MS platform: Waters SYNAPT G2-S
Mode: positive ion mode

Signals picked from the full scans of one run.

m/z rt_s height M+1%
124.076 107 6.9e2 -
228.068 107 5.6e2 -
251.139 108 6.6e3 -
254.102 108 5.7e3 -
180.102 108 4.4e3 -
225.123 108 4.3e3 -
205.098 108 3.9e3 -
283.129 108 3.9e3 -
178.087 108 3.8e3 -
221.128 108 3.8e3 -
265.155 108 2.8e3 -
211.096 108 1.4e3 -
341.124 108 1.3e3 -
280.118 108 6.9e2 -
111.044 108 5.5e2 -
134.060 109 7.0e3 -
427.135 109 6.1e3 -
149.096 109 5.4e3 -
406.207 109 4.6e3 21
192.103 109 4.2e3 -
178.050 109 3.6e3 -
145.101 109 3.4e3 -
121.065 109 3.1e3 -
167.107 109 3.1e3 -
220.097 109 2.8e3 -
163.112 109 2.7e3 -
165.091 109 2.3e3 -
153.091 109 1.8e3 -
150.056 109 1.7e3 -
333.142 109 1.7e3 -
238.107 109 1.7e3 -
232.117 109 1.4e3 -
173.096 109 1.3e3 -
117.071 109 1.2e3 -
106.066 109 9.2e2 -
115.055 109 6.6e2 -
195.101 110 7.3e3 -
158.060 110 6.3e3 -
175.148 110 6.0e3 -
271.060 110 5.6e3 -
207.065 110 3.0e3 -
216.138 110 2.9e3 -
240.123 110 2.7e3 -
372.126 110 2.6e3 -
242.139 110 2.2e3 -
119.086 110 2.0e3 -
316.212 110 1.4e3 -
282.145 110 1.3e3 -
204.102 110 1.2e3 -
387.201 110 1.1e3 -
199.022 110 9.6e2 -
322.132 110 8.4e2 -
205.086 110 7.2e2 -
324.104 110 4.7e2 -
166.123 111 8.7e3 -
227.139 111 6.8e3 -
276.126 111 4.0e3 -
387.163 111 3.1e3 -
174.055 111 2.3e3 -
163.076 111 2.1e3 -
168.102 111 2.0e3 -
254.139 111 2.0e3 -
230.083 111 1.6e3 -
135.081 111 1.4e3 -
187.112 111 7.4e2 -
233.117 111 6.8e2 -
320.160 111 5.4e2 -
181.134 112 8.4e3 -
174.091 112 7.3e3 -
209.129 112 6.0e3 -
266.139 112 4.9e3 -
264.142 112 4.5e3 -
160.076 112 4.1e3 -
231.113 112 3.8e3 -
214.123 112 3.3e3 -
413.178 112 2.3e3 -
250.144 112 2.3e3 -
206.081 112 2.2e3 -
159.029 112 2.1e3 -
232.134 112 1.8e3 -
188.107 112 1.6e3 -
166.087 113 7.1e3 -
189.127 113 6.8e3 -
145.028 113 5.7e3 -
132.102 113 5.2e3 -
180.066 113 4.9e3 -
243.134 113 4.7e3 -
201.124 113 4.1e3 -
261.090 113 4.0e3 -
207.138 113 3.8e3 -
123.044 113 2.7e3 -
181.097 113 2.4e3 -
270.133 113 1.7e3 -
246.113 113 5.9e2 -
109.101 115 6.7e3 -
151.112 115 4.0e3 -
123.117 115 3.0e3 -
331.132 115 2.9e3 -
345.159 115 2.7e3 -
324.155 115 2.6e3 -
143.072 115 2.3e3 -
151.076 115 1.5e3 -
164.107 115 1.5e3 -
181.049 115 1.4e3 -
343.136 115 1.4e3 -
272.094 115 1.0e3 -
253.144 115 8.7e2 -
151.039 115 7.4e2 -
324.228 115 6.3e2 -
301.175 115 4.4e2 -
146.096 116 7.1e3 -
158.097 116 6.1e3 -
163.123 116 4.6e3 -
176.107 116 4.1e3 -
162.092 116 3.9e3 -
122.060 116 3.7e3 -
128.071 116 3.6e3 -
148.076 116 3.0e3 -
357.151 116 3.0e3 -
176.072 116 2.9e3 -
253.155 116 2.8e3 -
247.110 116 2.1e3 -
220.098 116 1.9e3 -
177.164 116 1.7e3 -
165.054 116 1.4e3 -
346.197 116 1.4e3 -
215.105 116 1.4e3 -
313.128 116 1.3e3 -
243.112 116 1.1e3 -
256.118 116 9.8e2 -
265.145 116 9.8e2 -
239.129 116 9.1e2 -
221.117 116 6.3e2 -
129.070 116 5.3e2 -
229.105 116 5.3e2 -
131.086 117 4.5e3 -
191.107 117 3.8e3 -
550.342 117 3.1e3 -
341.080 117 2.6e3 -
252.123 117 1.7e3 -
295.075 117 1.7e3 -
173.133 117 1.4e3 -
295.165 117 1.2e3 -
250.108 117 6.5e2 -
287.055 117 4.8e2 -
260.093 117 4.7e2 -
273.124 117 4.5e2 -
172.061 118 2.4e3 -
286.111 118 1.9e3 -
305.150 118 1.6e3 -
177.102 118 1.2e3 -
241.155 118 9.4e2 -
251.176 118 5.7e2 -
265.107 118 5.3e2 -
285.123 119 8.0e3 20
302.150 119 7.1e3 -
179.107 119 5.4e3 -
136.076 119 2.9e3 -
178.087 119 2.7e3 -
122.027 119 2.1e3 -
164.038 119 1.9e3 -
125.096 119 1.7e3 -
252.159 119 1.6e3 -
135.117 119 1.4e3 -
159.092 119 1.2e3 -
254.148 119 6.8e2 -
151.112 120 4.6e3 -
303.154 120 4.5e3 -
195.076 120 2.4e3 -
296.160 120 2.3e3 -
132.081 120 1.8e3 -
105.070 120 1.6e3 -
342.191 120 1.4e3 -
256.155 120 1.3e3 -
192.139 120 1.1e3 -
177.091 120 1.1e3 -
159.081 120 6.5e2 -
451.124 120 6.1e2 -
258.132 120 5.3e2 -
309.130 120 5.1e2 -
261.149 120 5.0e2 -
131.050 121 8.1e3 -
109.102 121 7.6e3 -
244.100 121 4.4e3 -
134.045 121 4.2e3 -
123.117 121 3.7e3 -
103.054 121 2.8e3 -
153.055 121 2.5e3 -
325.136 121 2.4e3 -
303.137 121 2.2e3 -
252.086 121 2.2e3 -
369.115 121 2.0e3 -
213.111 121 2.0e3 -
427.193 121 1.6e3 -
248.127 121 1.4e3 -
280.120 121 1.2e3 -
125.060 121 1.2e3 -
193.159 121 1.0e3 -
371.131 121 1.0e3 -
197.129 121 7.1e2 -
282.131 121 6.8e2 -
225.149 121 6.6e2 -
245.117 121 5.0e2 -
243.065 121 4.7e2 -
206.082 122 2.1e3 -
279.093 122 1.4e3 -
283.115 122 1.2e3 -
235.134 122 1.0e3 -
262.108 122 9.4e2 -
360.191 122 8.7e2 -
166.123 122 7.6e2 -
249.125 122 4.2e2 -
251.139 123 8.3e3 -
237.123 123 4.0e3 -
150.091 123 3.4e3 -
192.102 123 2.6e3 -
353.084 123 2.3e3 -
137.096 123 1.8e3 -
250.144 123 1.2e3 -
245.128 123 1.1e3 -
311.146 123 8.2e2 -
221.129 123 8.1e2 -
196.133 123 7.5e2 -
268.121 123 5.8e2 -
247.097 123 4.5e2 -
294.144 124 7.2e3 -
251.088 124 5.0e3 -
118.065 124 4.4e3 -
144.045 124 3.3e3 -
242.139 124 2.9e3 -
189.102 124 2.4e3 -
236.091 124 2.2e3 -
210.110 124 2.1e3 -
263.089 124 2.0e3 -
594.368 124 1.8e3 -
241.105 124 1.6e3 -
264.123 124 1.3e3 -
410.106 124 1.3e3 -
130.086 124 1.0e3 -
311.160 124 8.1e2 -
253.143 124 7.7e2 -
298.122 124 6.9e2 -
194.081 125 5.8e3 -
128.050 125 5.5e3 -
123.044 125 2.2e3 -
260.149 125 2.0e3 -
163.039 125 2.0e3 -
193.086 125 1.9e3 -
174.055 125 1.4e3 -
266.102 125 1.4e3 -
239.091 125 1.2e3 -
246.114 125 8.9e2 -
253.154 126 9.0e3 -
274.107 126 8.6e3 -
149.096 126 7.3e3 -
191.106 126 7.2e3 -
154.123 126 6.8e3 -
187.123 126 6.4e3 -
265.154 126 5.2e3 -
249.110 126 4.6e3 -
227.128 126 3.5e3 -
120.081 126 3.3e3 -
167.107 126 3.3e3 -
131.086 126 3.2e3 -
135.044 126 3.1e3 -
107.086 126 2.1e3 -
288.126 126 2.0e3 -
240.123 126 1.8e3 -
121.102 126 1.7e3 -
148.112 126 1.5e3 -
235.095 126 6.5e2 -
248.090 127 4.8e3 -
163.112 127 3.9e3 -
197.117 127 3.7e3 -
223.144 127 3.4e3 -
162.092 127 3.1e3 -
440.189 127 3.0e3 -
209.153 127 2.8e3 -
145.050 127 1.6e3 -
367.133 127 1.4e3 -
135.117 127 1.3e3 -
189.091 127 1.3e3 -
161.096 127 1.3e3 -
122.060 127 1.2e3 -
175.149 127 8.0e2 -
129.070 127 6.1e2 -
175.076 127 6.0e2 -
403.196 127 5.1e2 -
241.142 127 4.6e2 -
234.149 128 8.6e3 -
225.160 128 5.5e3 -
168.102 128 2.4e3 -
425.178 128 1.9e3 -
267.121 128 1.6e3 -
191.143 128 1.3e3 -
155.072 128 1.2e3 -
143.085 128 7.2e2 -
203.107 128 6.9e2 -
227.164 128 6.8e2 -
128.063 128 5.4e2 -
385.185 128 5.3e2 -
302.196 128 4.8e2 -
202.097 129 7.8e3 -
211.144 129 5.6e3 -
423.198 129 3.3e3 -
279.170 129 2.7e3 -
266.149 129 2.0e3 -
593.300 129 1.9e3 28
337.139 129 1.6e3 -
205.122 129 1.3e3 -
139.075 129 1.1e3 -
211.108 129 8.5e2 -
309.134 129 8.4e2 -
233.154 129 5.0e2 -
215.142 129 3.8e2 -
147.044 131 5.3e3 -
287.091 131 3.4e3 -
147.081 131 1.8e3 -
164.108 131 1.5e3 -
123.117 131 1.4e3 -
144.045 131 9.3e2 -
159.117 131 8.3e2 -
183.115 131 7.9e2 -
269.138 131 5.0e2 -
337.163 131 4.2e2 -
279.134 132 7.0e3 -
196.095 132 6.3e3 -
134.097 132 3.9e3 -
245.096 132 3.7e3 -
291.101 132 2.8e3 -
355.173 132 1.9e3 24
209.128 132 1.6e3 -
387.127 132 1.1e3 -
256.154 133 9.1e3 -
194.190 133 7.0e3 -
198.112 133 6.2e3 20
165.091 133 5.2e3 -
238.144 133 3.7e3 -
251.139 133 3.4e3 -
252.122 133 3.1e3 -
152.107 133 2.0e3 -
141.091 133 1.8e3 -
123.081 133 1.8e3 -
463.254 133 1.7e3 -
155.107 133 1.7e3 -
170.117 133 1.6e3 -
175.112 133 1.4e3 -
421.147 133 1.1e3 -
189.111 133 9.1e2 -
265.105 133 7.6e2 -
143.107 133 5.0e2 -
273.075 133 4.9e2 -
592.297 134 5.7e3 -
176.107 134 4.2e3 -
133.101 134 3.2e3 -
225.160 134 3.0e3 -
193.123 134 2.5e3 -
345.153 134 2.3e3 -
235.060 134 2.1e3 -
211.132 134 1.8e3 -
193.086 134 1.7e3 -
365.117 134 1.7e3 -
684.212 134 1.7e3 -
257.128 134 1.5e3 -
251.125 134 1.5e3 -
204.102 134 1.4e3 -
147.117 134 1.3e3 -
371.130 134 1.3e3 -
183.101 134 1.2e3 -
156.066 134 1.2e3 -
207.101 134 1.0e3 -
190.000 134 1.0e3 -
131.050 134 9.4e2 -
169.099 134 7.4e2 -
211.096 134 6.2e2 -
290.195 134 6.1e2 -
225.148 134 5.2e2 -
255.120 134 4.7e2 -
250.144 135 6.5e3 -
373.148 135 3.3e3 -
160.076 135 3.0e3 -
197.117 135 2.5e3 -
307.115 135 2.2e3 -
153.090 135 2.0e3 -
223.095 135 1.8e3 -
344.151 135 1.8e3 -
290.143 135 1.1e3 -
219.076 135 8.6e2 -
297.167 135 8.0e2 -
417.155 135 4.1e2 -
206.080 136 6.5e3 -
109.065 136 3.5e3 -
344.206 136 1.9e3 -
164.070 136 1.7e3 -
164.037 136 1.7e3 -
165.128 136 1.4e3 -
263.089 136 1.3e3 -
197.080 136 5.9e2 -
464.258 136 5.8e2 -
241.157 136 3.7e2 -
